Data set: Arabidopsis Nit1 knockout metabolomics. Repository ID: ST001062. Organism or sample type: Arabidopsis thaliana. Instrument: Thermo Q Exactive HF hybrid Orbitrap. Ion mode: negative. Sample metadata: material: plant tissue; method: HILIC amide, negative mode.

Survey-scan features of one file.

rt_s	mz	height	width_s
65	191.034	4.0e5	2
65	208.851	2.7e5	4
65	307.922	1.4e6	3
65	241.823	4.2e5	2
65	243.820	3.1e5	2
66	299.034	1.3e6	2
66	183.848	5.0e5	5
66	185.845	3.3e5	5
66	218.817	3.1e5	3
66	220.814	2.9e5	3
66	278.829	2.8e5	3
66	141.996	2.5e5	2
66	339.265	3.1e6	2
66	107.024	1.6e6	2
66	402.261	9.0e5	2
66	375.242	6.0e5	2
67	255.054	4.6e5	3
67	265.083	2.9e5	3
67	387.052	2.8e5	2
67	155.873	2.6e5	4
67	133.013	2.6e5	10
67	100.932	2.3e6	9
67	101.023	1.1e6	2
67	255.822	8.1e5	3
67	257.819	8.0e5	3
67	160.841	7.5e5	4
67	162.838	7.3e5	4
67	116.927	6.5e5	7
67	115.920	6.5e5	8
67	259.816	2.5e5	4
68	267.160	1.1e6	2
68	106.040	5.8e5	2
68	119.946	4.3e5	6
68	397.227	4.1e5	2
68	187.860	3.9e5	4
68	120.056	3.8e5	2
68	241.976	3.0e5	2
68	171.102	3.3e5	2
68	92.024	3.2e5	2
68	139.039	2.9e5	2
69	277.145	5.6e5	2
69	89.023	5.1e5	4
69	146.996	4.6e5	2
69	221.082	4.0e5	2
69	164.899	2.6e5	2
69	92.927	2.5e5	6
70	200.019	3.3e6	2
70	72.992	3.0e6	2
70	99.008	1.6e6	2
70	115.002	1.4e6	2
70	145.013	5.9e5	2
70	347.026	5.7e5	2
70	154.998	5.7e5	2
70	100.003	4.5e5	2
70	162.902	3.8e5	2
70	259.003	3.7e5	2
70	139.998	2.9e5	2
70	89.023	6.3e5	2
70	258.044	5.5e5	3
70	132.867	4.5e5	6
70	149.968	3.9e5	2
70	134.894	3.1e5	19
71	197.807	1.7e6	7
71	195.810	1.3e6	7
71	144.922	8.0e5	9
71	185.081	4.0e5	3
71	134.864	2.8e5	6
71	208.969	2.4e6	2
71	419.067	4.4e5	2
71	121.028	4.2e5	2
72	108.019	1.4e6	2
72	255.822	6.1e5	2
72	257.819	6.0e5	2
72	72.992	5.1e5	2
72	68.013	5.0e5	6
72	187.860	4.7e5	2
72	186.040	3.6e5	2
72	189.857	2.8e5	2
72	151.039	3.7e5	2
73	171.065	4.4e5	2
73	334.093	3.7e5	2
73	327.932	1.7e6	3
73	462.006	1.6e6	2
73	381.943	2.8e5	2
73	436.649	4.3e6	2
73	226.830	3.7e6	2
73	380.714	3.1e6	2
73	416.783	3.1e6	2
73	276.799	2.7e6	2
73	327.907	2.5e6	2
73	561.722	2.1e6	2
73	337.740	1.4e6	2
73	444.814	6.7e5	2
73	67.961	5.5e5	2
73	227.830	3.7e5	2
73	589.753	3.6e5	2
73	296.953	3.5e5	2
73	255.833	3.1e5	2
73	169.040	2.8e5	3
73	67.962	2.7e5	2
74	316.739	2.0e6	3
74	326.188	2.0e6	4
74	254.916	1.7e6	2
74	563.554	1.3e6	2
74	198.004	1.0e6	1
74	531.629	8.2e5	2
74	292.773	7.7e5	2
74	253.809	4.8e5	2
74	315.870	3.7e5	2
74	440.645	2.8e5	2
74	313.839	2.7e5	2
74	91.002	1.7e6	20
74	196.976	1.5e6	2
74	344.713	1.0e6	3
74	318.737	8.9e5	3
74	471.618	7.6e5	3
74	439.694	4.6e5	2
74	213.963	4.6e5	2
74	346.711	4.4e5	2
74	327.180	4.2e5	4
74	98.023	3.6e5	2
74	245.804	3.2e5	3
74	381.679	3.0e5	2
74	461.063	2.6e5	2
75	101.023	2.8e6	2
75	293.070	5.9e5	2
75	171.065	5.0e5	2
75	252.778	4.7e5	3
75	379.682	4.6e5	3
75	315.029	4.2e6	2
75	91.002	1.6e6	1
75	240.996	1.4e6	2
75	177.040	3.1e5	2
75	251.096	3.1e5	2
75	289.744	3.0e5	3
76	248.960	4.2e6	2
76	212.910	1.5e6	2
76	329.013	1.1e6	2
76	261.025	7.2e5	2
76	241.995	6.4e5	1
76	314.013	5.1e5	3
76	187.024	3.8e5	3
76	287.747	3.0e5	2
76	185.035	2.0e6	2
76	264.934	1.6e6	2
76	215.019	1.5e6	2
77	508.995	7.5e5	2
77	819.528	6.9e5	2
77	291.091	5.9e5	2
77	115.039	4.9e5	2
77	381.083	4.2e6	2
77	242.176	4.0e6	2
77	151.039	3.4e6	2
77	129.018	3.2e6	2
77	139.039	2.4e6	2
77	221.045	2.0e6	2
77	417.060	1.4e6	2
77	173.008	1.3e6	3
77	99.007	1.1e6	2
77	444.079	9.1e5	2
77	169.013	7.7e5	2
77	127.039	6.9e5	3
77	321.062	4.3e5	1
77	133.991	3.4e5	1
77	169.050	3.3e5	4
77	198.040	3.3e5	1
77	791.497	2.5e6	2
77	208.985	2.1e6	2
77	236.005	1.2e6	2
77	300.921	8.3e5	2
77	210.982	7.1e5	2
77	215.128	6.5e5	2
77	111.008	6.4e5	3
77	124.039	6.2e5	2
77	85.028	4.6e5	2
77	781.468	3.5e5	2
77	71.012	2.8e5	3
78	122.035	9.2e5	2
78	229.035	3.9e5	2
78	185.008	3.8e5	5
78	196.976	3.7e5	2
78	343.028	3.0e5	2
78	100.932	1.6e6	5
78	154.998	6.7e5	2
78	115.002	6.0e5	1
78	180.015	6.0e5	2
78	171.065	2.7e5	2
79	157.050	9.9e5	2
79	277.075	7.4e5	2
79	209.989	5.5e5	2
79	224.953	4.7e5	2
79	236.096	4.1e5	2
79	128.982	2.1e6	3
79	228.160	1.2e6	2
79	197.807	9.9e5	7
79	201.113	8.3e5	2
79	93.033	8.1e5	2
79	195.810	7.8e5	6
79	252.900	6.8e5	2
79	242.976	6.2e5	3
